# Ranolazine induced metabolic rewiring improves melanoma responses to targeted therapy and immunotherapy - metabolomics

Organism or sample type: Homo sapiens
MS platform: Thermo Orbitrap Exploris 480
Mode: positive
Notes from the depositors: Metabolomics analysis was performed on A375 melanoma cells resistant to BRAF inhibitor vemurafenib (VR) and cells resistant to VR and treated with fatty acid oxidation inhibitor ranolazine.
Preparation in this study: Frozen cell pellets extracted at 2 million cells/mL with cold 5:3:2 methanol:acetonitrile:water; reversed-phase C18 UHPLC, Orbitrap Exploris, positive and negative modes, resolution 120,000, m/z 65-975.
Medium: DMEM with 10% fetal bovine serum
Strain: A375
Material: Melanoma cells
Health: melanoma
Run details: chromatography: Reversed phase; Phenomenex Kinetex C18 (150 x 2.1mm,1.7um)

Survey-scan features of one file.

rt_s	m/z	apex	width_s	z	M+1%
40	101.096	1.2e5	2	-	-
40	129.066	1.1e5	1	-	-
40	101.060	9.1e4	2	-	-
40	556.742	8.2e4	1	-	-
40	115.039	8.0e4	1	-	-
41	133.080	5.3e5	1	-	-
41	146.118	2.9e5	1	-	-
41	87.081	2.3e5	2	-	-
41	84.081	2.1e5	2	-	-
41	299.079	1.2e5	2	-	-
41	332.562	8.6e5	1	2	28
41	664.117	4.1e5	1	-	-
41	686.099	2.8e5	1	-	-
41	348.070	3.3e5	1	-	-
42	236.998	9.2e5	1	-	-
42	493.996	6.3e5	1	-	-
42	450.032	6.2e5	1	-	-
42	123.055	5.4e5	1	-	-
42	130.086	3.2e5	1	-	-
42	158.154	2.7e5	2	-	-
42	173.092	2.2e5	2	-	-
42	152.071	1.8e5	1	-	-
42	160.133	1.8e5	2	-	-
42	144.066	8.7e4	2	-	-
42	360.047	2.6e5	1	-	-
42	227.410	2.4e5	6	-	-
42	95.086	1.9e5	9	-	-
42	253.008	1.4e5	6	-	-
42	274.990	8.7e4	5	-	-
42	383.204	8.6e4	2	-	-
42	144.952	7.0e4	2	-	-
42	216.923	9.6e5	2	-	-
42	90.977	4.5e5	1	-	-
42	218.920	3.5e5	2	-	-
42	266.850	2.3e5	1	-	-
42	232.917	1.2e5	2	-	-
42	283.019	1.1e5	6	-	-
42	181.084	1.1e5	1	-	-
42	270.891	9.7e4	2	-	-
42	400.936	9.6e4	2	-	-
42	185.115	9.1e4	2	-	-
42	147.113	8.4e4	2	-	-
42	484.789	7.7e4	3	-	-
42	402.803	5.2e5	5	-	-
42	344.845	4.9e5	5	-	-
42	322.863	4.5e5	5	-	-
42	320.996	3.7e5	4	-	-
42	261.131	3.4e5	3	-	-
42	358.821	3.3e5	5	-	-
42	516.723	3.1e5	2	-	-
42	438.780	3.0e5	5	-	-
42	148.935	2.5e5	2	-	-
42	322.811	2.5e5	2	-	-
42	656.620	2.3e5	2	-	-
42	300.863	2.2e5	5	-	-
42	264.852	2.1e5	2	-	-
42	580.721	1.9e5	5	-	-
42	462.759	1.6e5	2	-	-
42	380.769	1.5e5	2	-	-
42	306.871	1.2e5	5	-	-
42	500.780	1.2e5	4	-	-
42	418.777	1.2e5	4	-	-
42	476.736	1.2e5	2	-	-
42	636.635	1.1e5	4	-	-
42	646.571	1.1e5	1	-	-
42	324.735	1.0e5	2	-	-
42	716.575	9.9e4	1	-	-
42	392.754	9.2e4	1	-	-
42	350.758	9.1e4	2	-	-
42	338.837	8.5e4	5	-	-
43	400.806	7.3e5	5	-	-
43	318.821	5.1e5	2	-	-
43	458.765	4.6e5	5	-	-
43	518.720	4.4e5	5	-	-
43	460.762	3.9e5	4	-	-
43	492.649	3.9e5	2	-	-
43	436.783	3.3e5	5	-	-
43	480.747	3.0e5	2	-	-
43	632.593	2.9e5	2	-	-
43	470.697	2.4e5	2	-	-
43	540.702	2.3e5	4	-	-
43	494.742	2.2e5	5	-	-
43	378.824	2.1e5	5	-	-
43	520.717	2.0e5	4	-	-
43	520.765	2.0e5	5	-	-
43	364.829	2.0e5	2	-	-
43	578.724	1.7e5	5	-	-
43	538.706	1.7e5	4	-	-
43	380.821	1.6e5	5	-	-
43	634.638	1.6e5	1	-	-
43	590.609	1.5e5	1	-	-
43	504.630	1.5e5	1	-	-
43	600.658	1.5e5	4	-	-
43	202.904	1.4e5	4	-	-
43	424.785	1.2e5	4	-	-
43	610.564	1.2e5	1	-	-
43	360.819	1.1e5	5	-	-
43	319.950	1.1e5	2	-	-
43	462.937	1.0e5	2	-	-
43	218.108	9.4e4	3	-	-
43	532.697	9.3e4	1	-	-
43	692.596	8.7e4	1	-	-
43	454.754	8.6e4	1	-	-
43	600.706	8.4e4	2	-	-
43	496.739	2.3e5	5	-	-
43	638.679	1.3e5	4	-	-
43	522.762	1.2e5	4	-	-
43	440.777	1.1e5	2	-	-
43	556.742	9.2e4	2	-	-
43	636.682	8.8e4	2	-	-
43	112.896	8.5e4	1	-	-
43	390.757	8.0e4	1	-	-
43	664.703	6.7e4	2	-	-
43	498.783	2.2e5	3	-	-
43	464.803	9.3e4	2	-	-
43	431.942	9.0e4	2	-	-
43	662.706	9.0e4	2	-	-
43	404.848	6.6e5	5	-	-
43	462.806	2.5e5	5	-	-
43	231.084	1.4e5	3	-	-
43	420.822	1.0e5	4	-	-
43	164.029	7.7e4	2	-	-
44	278.881	4.5e5	5	-	-
44	244.896	1.7e5	5	-	-
44	440.824	1.6e5	4	-	-
44	524.807	1.4e5	4	-	-
44	560.783	1.3e5	2	-	-
44	582.765	1.1e5	2	-	-
44	640.724	9.5e4	1	-	-
44	166.107	7.8e4	8	-	-
44	518.799	7.4e4	1	-	-
44	98.060	7.2e4	16	-	-
44	502.825	3.6e5	2	-	-
44	398.840	1.9e5	2	-	-
44	268.821	1.8e5	3	-	-
44	622.784	1.7e5	2	-	-
44	230.964	1.4e5	6	-	-
44	290.803	1.3e5	3	-	-
44	88.039	1.2e5	9	-	-
44	352.803	1.1e5	2	-	-
44	644.766	7.5e4	1	-	-
44	179.103	7.0e4	34	-	-
44	240.925	8.8e5	4	-	-
44	299.014	7.1e5	8	1	9
44	360.884	3.1e5	2	-	-
44	480.843	3.0e5	2	-	-
44	600.802	2.1e5	1	-	-
44	330.821	1.7e5	2	-	-
44	270.818	1.1e5	3	-	-
44	440.955	1.1e5	3	-	-
44	409.960	8.9e4	2	-	-
44	210.134	8.7e4	5	-	-
44	339.006	8.6e4	2	-	-
44	578.820	8.6e4	2	-	-
44	512.780	7.0e4	4	-	-
44	208.982	2.6e5	10	-	-
44	458.861	1.7e5	3	-	-
44	450.032	1.7e5	2	-	-
44	418.973	1.5e5	3	-	-
44	392.821	1.3e5	3	-	-
44	126.022	1.0e5	2	-	-
45	258.110	6.7e5	1	-	-
45	132.066	3.0e5	75	-	-
45	277.032	2.3e5	4	-	-
45	338.902	1.8e5	2	-	-
45	331.076	1.3e5	2	-	-
45	212.043	8.8e4	2	-	-
45	267.059	6.7e4	3	-	-
45	134.027	6.4e4	2	-	-
45	518.296	5.8e4	1	-	-
45	117.074	5.2e4	1	-	-
45	76.039	7.0e5	75	-	-
45	140.011	3.9e5	3	-	-
45	114.055	2.2e5	75	-	-
45	556.838	5.8e4	1	-	-
45	332.934	5.6e4	5	-	-
45	259.021	1.2e6	4	1	7
45	144.982	6.7e5	2	-	-
45	187.000	4.7e5	4	-	-
45	146.980	3.2e5	3	-	-
45	84.044	3.1e5	64	-	-
45	144.138	3.0e5	81	-	-
45	245.077	1.6e5	2	-	-
45	436.879	9.0e4	2	-	-
45	285.298	8.1e4	74	-	-
45	157.086	6.2e4	3	-	-
45	194.048	5.7e4	1	-	-
45	204.087	5.6e4	2	-	-
45	213.149	5.4e4	10	-	-
45	213.016	5.3e4	2	-	-
45	446.834	5.3e4	1	-	-
46	291.907	6.0e5	5	-	-
46	370.839	2.6e5	3	-	-
46	348.857	2.5e5	2	-	-
46	100.989	2.2e5	4	-	-
46	608.089	1.8e5	3	-	-
46	157.026	1.4e5	3	-	-
46	145.026	1.4e5	3	-	-
46	113.000	1.2e5	4	-	-
46	218.139	9.9e4	2	-	-
46	116.995	8.0e4	3	-	-
46	247.092	7.6e4	2	-	-
46	468.816	7.5e4	2	-	-
46	241.155	7.2e4	2	-	-
46	168.990	7.0e4	2	-	-
46	250.880	6.2e4	6	-	-
46	293.907	4.8e4	2	-	-
46	137.046	1.1e6	2	-	-
46	166.086	8.3e5	3	-	-
46	143.082	5.5e5	81	-	-
46	166.053	4.7e5	2	-	-
46	175.090	1.6e5	82	-	-
46	271.092	1.6e5	1	-	-
46	269.088	1.4e5	2	-	-
46	338.065	9.5e4	2	-	-
46	188.035	8.4e4	2	-	-
46	284.099	8.3e4	2	-	-
46	186.185	6.7e4	16	-	-
46	156.138	4.9e4	12	-	-
46	123.055	5.4e5	3	-	-
46	322.077	3.9e5	3	-	-
46	448.291	3.6e5	3	1	28
46	215.016	3.5e5	2	-	-
46	159.028	2.5e5	3	-	-
46	165.055	2.2e5	2	-	-
46	195.123	2.0e5	5	-	-
46	153.041	1.8e5	2	-	-
46	270.279	1.8e5	81	-	-
46	220.118	1.7e5	3	-	-
46	113.035	1.6e5	2	-	-
46	239.149	1.4e5	5	-	-
46	176.055	1.3e5	2	-	-
46	187.133	1.3e5	12	-	-
46	291.070	1.2e5	2	-	-
46	136.076	8.4e4	6	-	-
46	275.110	8.0e4	4	-	-
46	180.069	7.9e4	1	-	-
46	403.249	5.7e4	10	-	-
46	239.994	5.1e4	1	-	-
46	100.076	6.1e5	22	-	-
46	229.907	5.6e5	5	-	-
46	272.862	1.8e5	5	-	-
46	236.998	1.5e5	2	-	-
46	141.066	1.5e5	75	-	-
46	170.961	1.4e5	6	-	-
46	313.889	1.3e5	5	-	-
46	593.158	9.2e4	21	-	-
46	490.798	9.0e4	3	-	-
46	86.060	6.4e4	27	-	-
46	81.017	6.3e4	2	-	-
46	142.086	6.1e4	10	-	-
46	372.545	5.5e4	5	-	-
46	189.972	5.3e4	7	-	-
47	251.889	2.3e5	6	-	-
47	231.904	1.8e5	5	-	-
47	110.522	8.7e4	2	-	-
47	270.933	7.6e4	5	-	-
47	253.886	6.9e4	5	-	-
47	151.937	6.0e4	9	-	-
47	290.803	5.0e4	2	-	-
47	352.803	5.0e4	2	-	-
47	149.940	1.8e5	6	-	-
47	133.927	1.5e5	6	-	-
47	213.983	7.0e4	5	-	-
47	157.086	6.9e4	1	-	-
47	256.264	1.1e6	83	1	21
47	228.232	5.3e5	82	-	-
47	131.930	5.0e5	7	-	-
47	284.295	3.2e5	82	-	-
47	180.096	2.3e5	82	-	-
47	130.123	6.1e4	8	-	-
47	178.099	7.4e5	81	-	-
47	344.059	2.0e5	3	-	-
47	146.165	8.1e4	3	-	-
47	173.957	5.3e4	8	-	-
48	99.512	7.0e5	1	-	-
48	126.987	2.0e5	5	-	-
48	199.990	9.5e4	4	-	-
48	157.086	5.7e4	1	-	-
48	127.979	4.9e5	4	-	-
48	74.060	4.7e5	7	-	-
48	88.076	2.5e5	18	-	-
48	169.006	2.1e5	3	-	-
48	117.982	1.8e5	6	-	-
48	145.990	1.3e5	5	-	-
48	104.071	8.9e4	70	-	-
48	203.007	7.8e4	7	-	-
48	159.121	7.6e4	76	-	-
48	85.076	7.3e4	4	-	-
48	111.520	6.4e4	9	-	-
48	232.961	6.3e4	7	-	-
48	239.972	6.1e4	5	-	-
48	173.985	5.2e4	6	-	-
48	234.957	8.8e5	7	1	5
48	105.520	4.1e5	5	-	-
48	283.282	3.0e5	83	-	-
48	218.984	2.1e5	6	-	-
48	195.968	1.5e5	8	-	-
48	174.957	1.3e5	6	-	-
48	138.495	1.2e5	3	-	-
48	371.978	9.5e4	2	-	-
48	238.952	9.2e4	4	-	-
48	275.935	8.6e4	6	-	-
48	234.430	7.6e4	3	-	-
48	360.829	5.6e4	10	-	-
48	113.029	5.2e4	1	-	-
49	211.941	3.6e5	8	-	-
49	177.958	2.2e5	8	-	-
49	191.935	8.6e4	5	-	-
49	97.534	6.1e4	16	-	-
49	261.491	5.6e4	5	-	-
49	182.029	2.9e5	6	-	-
49	110.522	2.5e5	4	-	-
49	134.039	1.5e5	5	-	-
49	630.071	1.1e5	2	-	-
49	119.001	8.0e4	3	-	-
49	106.520	6.1e4	4	-	-
49	113.017	5.9e4	5	-	-
49	652.053	5.9e4	1	-	-
49	285.917	5.2e4	6	-	-
49	99.512	1.0e6	1	-	-
49	74.096	3.3e5	4	-	-
49	428.037	1.7e5	9	-	-
49	362.985	1.5e5	5	-	-
49	341.003	1.1e5	8	-	-
49	89.008	9.0e4	7	-	-
49	239.935	8.0e4	8	-	-
49	217.191	7.2e4	7	-	-
49	90.507	4.8e5	4	-	-
49	224.948	1.6e5	5	-	-
49	322.993	1.5e5	9	-	-
49	168.983	1.3e5	6	-	-
49	281.946	7.7e4	5	-	-
49	189.980	5.4e4	9	-	-
50	111.020	9.9e5	28	-	-
50	171.102	6.6e4	4	-	-
50	114.526	4.9e4	2	-	-
50	99.512	1.0e6	2	-	-
50	113.029	7.2e4	4	-	-
50	403.250	5.9e4	12	-	-
50	307.083	5.6e4	4	-	-
50	186.981	1.1e5	58	-	-
50	111.522	8.4e4	8	-	-
50	137.988	6.2e4	21	-	-
50	76.076	6.1e4	4	-	-
51	186.993	1.2e5	13	-	-
51	113.528	9.6e4	7	-	-
51	229.236	8.3e4	34	-	-
51	140.996	6.4e4	7	-	-
51	166.053	1.5e5	3	-	-
52	137.046	4.1e5	3	-	-
52	159.028	1.1e5	3	-	-
52	170.982	6.2e4	12	-	-
52	190.988	6.9e4	12	-	-
52	153.041	7.1e4	5	-	-
52	610.184	4.9e4	30	-	-
52	287.980	6.8e4	3	-	-
52	157.086	6.7e4	5	-	-
52	126.055	5.9e4	59	-	-
53	172.977	1.0e6	14	1	5
53	99.512	9.3e5	3	-	-
53	171.102	6.7e4	4	-	-
53	86.097	6.5e5	12	-	-
53	113.029	8.3e4	9	-	-
53	89.508	6.9e4	3	-	-
54	142.966	6.8e4	10	-	-
54	417.212	5.1e4	61	-	-
54	168.066	4.9e4	3	-	-
54	359.316	9.6e4	59	-	-
54	157.086	7.9e4	2	-	-
54	227.408	1.1e5	14	-	-
55	214.004	6.3e4	13	-	-
55	268.104	3.2e5	6	1	12
55	168.013	1.3e5	13	-	-
55	519.139	8.6e4	66	-	-
55	99.512	9.7e5	4	-	-
55	165.055	1.2e5	6	-	-
55	332.288	5.2e4	58	-	-
56	182.081	6.7e5	6	1	11
56	157.086	6.5e4	2	-	-
56	209.015	5.7e4	4	-	-
57	322.077	2.0e5	9	-	-
57	173.078	1.4e5	16	-	-
57	128.951	5.4e4	40	-	-
57	185.117	4.8e4	3	-	-
57	194.115	3.7e5	6	-	-
57	89.509	7.6e4	2	-	-
57	171.102	6.4e4	2	-	-
58	157.086	7.3e4	2	-	-
58	255.232	2.8e5	74	-	-
58	124.039	1.2e5	74	-	-
58	155.082	7.2e4	73	-	-
58	145.097	1.5e5	72	-	-
58	87.092	1.3e5	61	-	-
58	204.087	5.2e4	45	-	-
59	90.507	4.8e5	10	-	-
59	99.512	9.6e5	2	-	-
59	157.086	6.8e4	2	-	-
59	269.088	9.9e4	4	-	-
59	120.089	8.8e4	56	-	-
